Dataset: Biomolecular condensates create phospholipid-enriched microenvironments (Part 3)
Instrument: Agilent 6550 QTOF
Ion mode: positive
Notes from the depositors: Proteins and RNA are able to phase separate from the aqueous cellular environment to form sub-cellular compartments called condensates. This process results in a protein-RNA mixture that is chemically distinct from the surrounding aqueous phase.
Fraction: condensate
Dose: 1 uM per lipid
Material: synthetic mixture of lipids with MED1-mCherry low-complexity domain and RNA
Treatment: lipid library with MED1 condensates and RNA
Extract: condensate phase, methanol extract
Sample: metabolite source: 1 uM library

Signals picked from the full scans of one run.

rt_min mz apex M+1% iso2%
10.62 915.228 2.7e5 32 11
10.62 331.046 1.5e5 - -
10.62 953.174 6.3e4 - -
10.64 59.060 1.7e5 - -
10.66 315.081 9.3e5 11 -
10.66 351.153 9.0e5 16 3
10.81 247.093 6.9e4 - -
10.84 293.101 2.3e7 19 3
10.84 160.061 3.5e5 - -
10.86 132.066 1.2e5 - -
10.97 235.093 3.7e6 8 -
10.97 331.045 1.3e5 - -
11.11 187.072 1.3e6 8 -
11.14 249.108 1.7e5 11 -
11.17 118.086 2.7e5 - -
11.25 177.087 1.7e5 8 -
11.30 384.216 5.7e4 - -
11.44 352.155 5.4e4 - -
11.48 351.152 3.7e5 - -
11.77 370.163 2.5e5 16 -
11.77 191.103 1.3e5 9 -
11.87 277.190 1.2e5 - -
12.03 59.059 3.0e5 - -
12.03 351.228 2.5e5 22 -
12.03 148.097 5.5e4 - -
12.05 189.087 1.4e5 10 -
12.06 177.088 1.1e6 7 1
12.13 365.167 2.7e5 17 -
12.15 368.255 7.5e4 - -
12.21 205.119 8.0e4 - -
12.26 369.240 1.8e5 - -
12.38 335.233 4.9e4 - -
12.39 383.254 1.3e5 - -
12.41 283.211 7.5e4 17 -
12.41 184.133 6.7e4 15 -
12.59 129.066 5.8e5 6 -
13.12 224.129 2.9e5 - -
13.32 194.118 7.2e4 - -
14.10 450.307 5.1e4 - -
14.13 451.293 3.2e5 25 7
14.13 531.200 2.2e5 18 -
14.15 141.114 4.3e6 7 -
14.15 417.286 1.0e5 29 -
14.16 433.282 2.0e5 26 6
14.16 465.308 1.5e5 32 -
14.16 112.087 5.8e4 - -
14.18 85.076 8.9e4 - -
14.61 321.130 1.2e6 - -
14.81 258.110 9.5e4 - -
15.07 292.114 1.1e5 - -
15.09 322.133 1.6e5 - -
15.75 174.076 7.7e4 - -
15.75 385.091 6.5e4 - -
15.77 309.119 3.3e5 - -
15.84 118.123 9.4e4 - -
15.85 308.118 1.9e6 - -
15.85 237.112 1.9e5 - -
16.00 307.116 1.5e7 - -
16.71 351.152 1.0e5 15 -
16.76 315.081 3.4e6 10 2
16.88 329.097 5.4e6 11 2
16.91 365.167 1.6e5 16 -
16.99 314.096 9.2e4 - -
17.08 343.112 5.7e5 - -
17.13 344.115 7.9e4 - -
17.21 369.239 3.2e5 22 -
17.49 346.010 1.4e5 15 -
17.54 367.992 6.5e4 - -
18.02 268.999 1.7e5 8 -
18.04 186.996 2.5e5 - -
18.07 381.026 4.8e4 - -
18.10 337.062 1.9e5 - -
18.12 104.992 3.5e5 - -
18.15 359.044 1.0e5 - -
18.17 299.162 7.8e4 21 -
18.22 64.015 9.6e4 - -
18.27 351.078 7.4e4 - -
18.37 347.183 2.6e5 - -
18.45 348.187 4.9e4 21 -
18.50 247.131 1.2e5 - -
18.71 333.168 2.6e5 20 -
18.91 367.094 7.2e4 - -
19.05 343.112 6.8e5 - -
19.13 344.115 9.4e4 - -
19.29 330.100 6.9e5 - -
19.33 314.096 1.0e5 - -
19.38 329.097 6.3e6 - -
19.43 331.101 1.3e5 12 -
19.72 316.083 3.8e5 - -
19.81 315.081 3.7e6 - -
19.81 317.085 7.4e4 - -
20.58 295.103 5.5e4 - -
20.68 293.098 2.8e6 11 -
21.44 351.151 2.7e5 - -
21.61 366.169 8.8e4 - -
21.73 365.166 5.5e5 - -
22.09 160.059 5.3e4 - -
22.67 370.241 1.9e5 - -
23.08 313.982 1.0e5 - -
23.10 369.238 9.1e5 - -
23.10 283.201 1.7e5 - -
23.51 308.117 1.5e6 - -
23.51 292.113 1.1e5 - -
23.58 174.075 6.0e4 - -
23.64 307.114 1.2e7 - -
23.64 321.129 1.3e6 - -
23.64 309.118 2.5e5 10 -
23.71 322.132 1.7e5 - -
23.97 295.204 5.5e4 - -
24.26 235.091 1.2e5 - -
24.55 294.100 1.5e5 - -
24.97 351.151 7.0e4 18 -
25.16 316.081 9.4e4 - -
25.23 315.079 7.9e5 - -
25.46 226.151 7.9e4 - -
25.48 299.160 5.5e4 22 -
25.50 219.137 6.4e4 - -
25.51 251.236 2.1e5 - -
25.51 237.220 1.3e5 - -
25.51 247.129 4.8e4 16 -
25.70 284.204 5.7e4 - -
25.84 283.201 3.3e5 - -
25.86 59.059 1.3e6 2 -
25.86 351.227 6.4e5 21 -
25.86 383.254 6.4e5 22 4
25.86 335.232 4.2e5 21 4
25.88 343.222 4.8e4 24 -
25.89 170.128 1.2e6 9 1
25.89 265.177 2.1e5 16 -
25.89 156.112 7.5e4 - -
25.89 111.091 5.7e4 8 -
25.91 155.128 8.8e5 9 -
25.91 102.126 4.1e5 - -
25.91 345.067 2.4e5 13 8
25.91 104.106 1.6e5 - -
25.91 331.052 1.6e5 12 8
25.91 118.085 1.2e5 - -
25.91 115.121 7.5e4 - -
25.91 86.095 5.2e4 - -
25.91 315.135 4.9e4 18 -
25.93 370.253 2.3e5 - -
25.93 322.236 2.1e5 21 -
25.93 338.230 2.0e5 18 6
25.93 46.062 1.7e5 - -
25.93 270.204 1.5e5 - -
25.93 74.095 6.5e4 - -
25.94 356.239 9.3e4 27 -
25.94 371.249 5.7e4 19 -
25.99 236.168 6.8e4 - -
26.01 238.138 5.9e4 - -
26.04 279.154 7.5e4 - -
26.07 223.201 4.0e5 - -
26.07 161.091 2.5e5 - -
26.07 165.086 5.4e4 - -
26.09 221.113 8.1e5 - -
26.09 294.202 5.8e5 - -
26.09 251.232 3.8e5 - -
26.09 237.216 2.6e5 - -
26.09 309.201 2.0e5 - -
26.09 343.107 1.6e5 - -
26.09 269.134 4.9e4 - -
26.11 161.097 2.6e5 - -
26.11 265.181 6.2e4 - -
26.12 329.092 1.1e6 12 -
26.12 325.197 9.5e5 - -
26.12 311.182 8.7e5 - -
26.12 277.175 5.9e5 - -
26.12 149.018 8.0e4 10 -
26.12 257.170 5.9e4 - -
26.12 165.050 5.1e4 - -
26.12 209.148 4.8e4 17 -
26.14 169.081 7.9e4 - -
26.16 329.097 1.1e6 - -
26.17 253.138 7.0e4 17 -
26.19 225.144 1.2e6 14 -
26.19 237.108 4.6e5 16 -
26.19 235.164 4.2e5 - -
26.19 310.198 2.4e5 - -
26.19 294.097 1.9e5 18 -
26.19 219.133 1.5e5 - -
26.19 295.198 1.3e5 - -
26.19 310.231 1.1e5 - -
26.19 302.191 1.1e5 - -
26.19 278.178 1.0e5 - -
26.19 249.103 8.1e4 13 -
26.19 252.235 7.3e4 - -
26.19 224.204 6.9e4 - -
26.21 203.108 2.5e5 - -
26.22 307.110 6.6e6 - -
26.22 293.170 1.3e6 19 -
26.22 203.101 2.3e5 - -
26.22 326.200 2.0e5 - -
26.22 312.185 1.6e5 - -
26.22 309.114 1.4e5 11 -
26.22 235.088 1.2e5 12 -
26.22 239.158 6.8e4 - -
26.22 292.109 6.1e4 - -
26.22 291.190 6.0e4 - -
26.26 209.118 1.1e5 - -
26.26 239.164 6.8e4 19 -
26.27 149.024 8.2e4 - -
26.27 197.155 7.9e4 - -
26.27 118.087 6.6e4 - -
26.29 293.176 1.4e6 - -
26.29 225.150 1.3e6 14 2
26.29 325.203 9.6e5 - -
26.29 221.119 8.1e5 - -
26.29 294.208 5.7e5 - -
26.29 235.171 4.2e5 16 -
26.29 251.238 3.8e5 18 3
26.29 223.207 3.8e5 18 -
26.29 315.081 2.6e5 12 -
26.29 237.222 2.5e5 - -
26.29 295.204 1.3e5 - -
26.29 302.197 1.1e5 - -
26.29 310.237 1.1e5 - -
26.29 279.161 7.8e4 - -
26.29 253.145 7.3e4 18 -
26.29 292.115 6.4e4 - -
26.29 257.176 5.9e4 - -
26.31 293.100 1.8e6 - -
26.31 309.120 1.4e5 11 -
26.31 235.094 1.3e5 - -
26.31 249.109 8.3e4 12 -
26.31 165.092 5.6e4 - -
26.34 343.112 1.5e5 - -
26.34 209.191 1.3e5 - -
26.34 165.056 5.0e4 - -
26.37 253.138 6.9e4 - -
26.39 277.175 5.7e5 19 -
26.39 235.164 4.1e5 - -
26.39 223.200 3.9e5 17 -
26.39 161.091 2.5e5 13 -
26.39 310.198 2.4e5 - -
26.39 343.106 1.6e5 - -
26.39 209.185 1.3e5 17 -
26.39 351.223 1.2e5 - -
26.39 310.230 1.2e5 - -
26.39 292.109 6.7e4 - -
26.39 118.081 6.3e4 - -
26.41 325.197 9.6e5 22 -
26.41 295.197 1.3e5 - -
26.41 252.235 7.0e4 14 -
26.41 238.138 6.2e4 - -
26.42 265.175 6.7e4 - -
26.42 209.148 5.2e4 - -
26.46 203.101 2.3e5 - -
26.46 236.167 6.8e4 - -
26.46 291.190 6.4e4 - -
26.47 330.094 1.3e5 - -
26.47 239.159 7.1e4 - -
26.49 222.115 1.2e5 - -
26.49 197.148 7.9e4 14 -
26.49 165.085 5.4e4 - -
26.52 237.216 2.5e5 - -
26.54 293.094 1.9e6 - -
26.54 309.114 1.5e5 - -
26.54 239.157 6.7e4 - -
26.55 221.112 8.3e5 - -
26.55 249.103 8.5e4 - -
26.55 269.134 5.4e4 - -
26.57 307.110 7.6e6 - -
26.57 293.170 1.4e6 19 -
26.57 225.144 1.3e6 14 -
26.57 321.125 1.2e6 13 -
26.57 311.182 9.1e5 - -
26.57 294.201 5.7e5 - -
26.57 251.232 3.8e5 - -
26.57 235.088 1.4e5 10 -
26.57 302.191 1.1e5 - -
26.57 169.080 7.9e4 - -
26.57 238.111 7.5e4 - -
26.59 219.132 1.5e5 - -
26.59 149.018 8.6e4 - -
26.59 165.049 4.9e4 - -
26.64 251.238 3.7e5 - -
26.64 226.153 1.9e5 - -
26.64 219.139 1.5e5 - -
26.64 351.229 8.0e4 23 13
26.64 236.174 6.8e4 - -
26.64 283.203 5.0e4 23 -
26.65 329.098 1.0e6 12 -
26.65 237.114 5.0e5 - -
26.65 249.109 8.2e4 - -
26.65 265.181 6.5e4 - -
26.65 165.092 5.2e4 - -
26.65 335.234 5.2e4 23 -
26.67 237.223 2.5e5 - -
26.67 203.108 2.3e5 - -
26.67 309.207 2.0e5 - -
26.67 343.112 1.5e5 - -
26.67 222.122 1.2e5 - -
26.72 225.150 1.3e6 - -
26.72 311.188 9.1e5 - -
26.72 221.119 7.9e5 - -
26.72 209.191 1.3e5 - -
26.72 278.185 1.1e5 - -
26.72 149.024 8.9e4 - -
26.72 238.144 6.1e4 - -
26.74 253.145 7.1e4 - -
26.74 255.124 5.3e4 - -
26.77 169.087 8.0e4 - -
26.77 224.210 6.7e4 - -
26.79 279.161 7.7e4 - -
26.82 293.170 1.4e6 - -
26.82 161.090 2.5e5 - -
26.82 326.199 2.1e5 15 -
26.82 209.184 1.3e5 - -
26.82 330.093 1.2e5 - -
26.82 249.102 7.7e4 15 -
26.82 257.170 5.8e4 24 -
26.82 265.174 5.8e4 - -
26.85 237.107 5.0e5 15 -
26.85 209.111 1.1e5 - -
26.85 253.138 7.0e4 18 -
26.85 239.157 6.9e4 - -
26.85 238.138 5.7e4 - -
26.85 291.190 5.5e4 22 -
26.85 115.033 4.8e4 - -
26.87 161.097 2.5e5 - -
26.87 295.203 1.3e5 - -
26.89 255.117 5.0e4 - -
26.90 302.191 1.1e5 17 -
26.90 118.081 6.4e4 - -
27.10 269.140 5.7e4 16 -
27.12 257.176 6.2e4 - -
27.13 293.177 1.4e6 - -
27.13 302.197 1.1e5 - -
27.13 239.164 7.1e4 - -
27.13 252.241 6.8e4 - -
27.15 209.154 5.2e4 - -
27.17 238.117 7.9e4 - -
27.18 209.118 1.2e5 - -
27.25 315.081 2.7e5 - -
27.25 322.134 1.7e5 20 -
27.40 292.115 6.8e4 - -
27.43 295.104 4.9e4 - -
27.53 197.155 8.4e4 - -
27.55 343.107 1.2e5 - -
27.55 59.055 8.9e4 - -
27.55 292.109 6.5e4 - -
27.55 257.170 5.6e4 - -
27.56 223.201 3.7e5 - -
27.56 315.075 2.6e5 12 -
27.56 326.200 2.0e5 16 -
27.56 312.185 1.8e5 16 -
27.56 209.112 1.1e5 - -
27.56 295.098 4.9e4 - -
27.58 235.094 1.6e5 - -
27.60 307.116 8.1e6 12 2
27.60 293.100 2.4e6 - -
27.60 321.131 1.3e6 - -
27.60 115.040 4.9e4 - -
27.61 279.155 7.1e4 - -
27.61 118.081 6.2e4 - -
27.66 293.094 2.4e6 11 -
27.66 321.125 1.3e6 13 2
27.66 237.108 4.9e5 15 -
27.66 239.158 7.2e4 - -
27.66 255.118 5.0e4 - -
27.68 307.110 8.1e6 - -
27.68 311.182 8.8e5 - -
27.68 221.113 7.6e5 - -
27.68 277.175 5.2e5 19 -
27.68 237.216 2.3e5 - -
27.68 203.101 2.1e5 - -
27.68 226.147 1.8e5 - -
27.68 235.088 1.6e5 - -
27.68 219.133 1.4e5 - -
27.68 238.138 5.7e4 - -
27.80 295.196 1.2e5 - -
27.80 278.178 1.0e5 - -
27.80 238.111 7.2e4 - -
27.80 209.148 4.9e4 - -
27.84 309.201 1.8e5 - -
27.84 149.018 7.9e4 - -
27.84 249.103 7.3e4 - -
27.84 292.109 6.5e4 - -
27.84 253.138 6.3e4 - -
27.89 309.114 1.7e5 - -
27.89 238.138 5.1e4 - -
28.26 237.216 2.2e5 - -
28.26 343.106 1.2e5 - -
28.26 302.191 1.0e5 - -
28.26 169.080 7.5e4 - -
28.27 307.110 8.5e6 11 2
28.27 293.094 2.7e6 - -
28.27 293.170 1.4e6 - -
28.27 321.125 1.3e6 13 2
28.27 225.144 1.3e6 14 2
28.27 325.197 9.2e5 22 3
28.27 311.182 8.9e5 19 -
28.27 221.112 7.6e5 15 -
28.27 294.201 5.5e5 - -
28.27 277.175 5.2e5 20 -
28.27 235.164 4.0e5 16 -
28.27 223.200 3.7e5 17 -
28.27 251.232 3.5e5 - -
28.27 310.198 2.1e5 - -
28.27 309.201 1.9e5 - -
